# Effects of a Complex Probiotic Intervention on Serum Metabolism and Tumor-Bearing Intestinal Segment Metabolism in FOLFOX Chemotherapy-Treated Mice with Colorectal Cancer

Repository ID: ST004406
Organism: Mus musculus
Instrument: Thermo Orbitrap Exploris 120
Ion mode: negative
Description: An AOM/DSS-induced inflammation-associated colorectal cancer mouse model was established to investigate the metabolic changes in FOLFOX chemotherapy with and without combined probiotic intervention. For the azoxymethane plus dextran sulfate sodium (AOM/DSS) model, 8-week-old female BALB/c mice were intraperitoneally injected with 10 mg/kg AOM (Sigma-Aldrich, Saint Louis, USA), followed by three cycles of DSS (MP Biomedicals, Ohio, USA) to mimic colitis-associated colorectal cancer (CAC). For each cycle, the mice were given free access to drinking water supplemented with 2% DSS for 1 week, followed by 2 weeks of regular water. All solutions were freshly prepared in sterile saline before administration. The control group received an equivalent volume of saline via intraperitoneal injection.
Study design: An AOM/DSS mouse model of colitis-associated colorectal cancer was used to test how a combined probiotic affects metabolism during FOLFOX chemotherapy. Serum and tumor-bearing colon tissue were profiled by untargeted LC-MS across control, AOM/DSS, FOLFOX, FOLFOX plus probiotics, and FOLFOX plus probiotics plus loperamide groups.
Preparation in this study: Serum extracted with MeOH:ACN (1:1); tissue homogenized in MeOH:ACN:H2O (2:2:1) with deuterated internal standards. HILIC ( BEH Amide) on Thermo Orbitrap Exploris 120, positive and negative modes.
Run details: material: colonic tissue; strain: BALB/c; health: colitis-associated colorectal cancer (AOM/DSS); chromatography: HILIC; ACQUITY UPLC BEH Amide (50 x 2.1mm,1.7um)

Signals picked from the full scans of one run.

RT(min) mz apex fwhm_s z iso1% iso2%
0.88 333.206 9.0e5 4 - - -
0.88 331.248 5.5e5 5 - - -
0.88 148.040 4.8e5 22 - - -
0.88 324.073 3.3e5 5 - - -
0.88 280.030 2.6e5 16 - - -
0.88 521.257 2.6e5 7 - - -
0.88 431.092 2.2e5 5 - - -
0.88 235.973 1.9e5 10 - - -
0.88 503.247 1.8e5 9 - - -
0.88 327.997 1.6e5 7 - - -
0.89 257.077 1.1e6 5 - - -
0.89 428.085 5.9e5 22 - - -
0.89 479.299 4.9e5 3 - - -
0.89 171.102 4.9e5 9 - - -
0.89 290.944 4.8e5 13 - - -
0.89 320.072 4.1e5 5 - - -
0.89 312.986 4.0e5 18 - - -
0.89 351.114 3.0e5 6 - - -
0.89 114.019 2.8e5 25 - - -
0.89 138.970 2.6e5 29 - - -
0.89 330.235 2.4e5 8 - - -
0.89 288.928 2.1e5 12 - - -
0.89 666.287 2.0e5 14 - - -
0.89 237.060 1.9e5 11 - - -
0.89 177.022 1.9e5 4 - - -
0.89 145.086 1.8e5 9 - - -
0.89 72.017 1.6e5 5 - - -
0.89 382.033 1.5e5 5 - - -
0.90 565.299 2.1e6 4 1 37 -
0.90 582.326 1.8e6 4 - - -
0.90 583.307 1.5e6 3 1 32 -
0.90 487.271 6.7e5 3 - - -
0.90 761.578 4.9e5 19 - - -
0.90 454.279 4.6e5 3 - - -
0.90 451.304 3.8e5 3 - - -
0.90 75.034 3.5e5 13 - - -
0.90 316.996 2.3e5 16 - - -
0.90 282.028 2.1e5 5 - - -
0.90 351.055 1.7e5 9 - - -
0.90 90.027 1.5e5 15 - - -
0.91 575.267 1.9e6 5 1 30 7
0.91 574.284 1.7e6 4 - - -
0.91 497.287 1.5e6 19 - - -
0.91 557.258 1.4e6 5 1 29 -
0.91 446.238 1.0e6 4 1 22 -
0.91 181.050 4.0e5 3 - - -
0.91 323.087 3.3e5 7 - - -
0.91 114.936 3.0e5 19 - - -
0.91 587.282 2.3e5 3 - - -
0.91 473.289 2.0e5 3 - - -
0.91 309.081 2.0e5 9 - - -
0.91 191.013 1.8e5 17 - - -
0.91 465.244 1.7e5 3 - - -
0.91 468.258 1.7e5 5 - - -
0.92 673.281 1.5e6 12 1 21 -
0.92 88.004 1.5e6 22 - - -
0.92 117.055 9.0e5 9 - - -
0.92 271.075 5.3e5 4 - - -
0.92 689.312 3.5e5 14 - - -
0.92 579.240 1.9e5 4 - - -
0.92 513.200 1.8e5 6 - - -
0.92 290.051 1.7e5 11 - - -
0.94 329.232 9.6e5 11 - - -
0.94 469.256 5.9e5 15 1 20 62
0.94 622.264 4.0e5 9 1 33 -
0.94 607.253 3.7e5 8 - - -
0.94 565.273 3.4e5 7 - - -
0.94 181.011 2.5e5 13 - - -
0.94 82.954 2.3e5 23 - - -
0.94 281.088 1.9e5 5 - - -
0.94 308.097 1.7e5 8 - - -
0.95 481.255 1.7e6 16 1 23 -
0.95 568.249 3.3e5 9 - - -
0.95 272.038 2.8e5 17 - - -
0.95 679.269 2.1e5 8 - - -
0.95 967.552 1.5e5 6 - - -
0.96 83.025 5.1e5 20 - - -
0.96 259.028 3.1e5 13 - - -
0.96 255.012 2.8e5 9 - - -
0.96 357.081 2.0e5 3 - - -
0.96 263.032 2.0e5 5 - - -
0.96 161.045 1.8e5 24 - - -
0.97 156.990 1.2e6 14 - - -
0.97 84.009 9.8e5 13 - - -
0.97 356.097 8.5e5 5 1 17 -
0.97 339.071 7.1e5 6 - - -
0.97 100.004 5.9e5 27 - - -
0.97 113.024 5.8e5 10 - - -
0.97 377.026 3.5e5 6 - - -
0.97 331.117 3.3e5 4 - - -
0.97 315.107 2.9e5 6 - - -
0.97 118.041 2.5e5 9 - - -
0.97 584.223 2.3e5 9 - - -
0.97 142.020 1.8e5 11 - - -
0.97 386.032 1.8e5 14 - - -
0.97 385.259 1.7e5 5 - - -
0.97 353.099 1.7e5 3 - - -
0.98 116.928 2.0e6 20 - - -
0.98 202.071 1.8e6 5 - - -
0.98 121.065 1.0e6 7 - - -
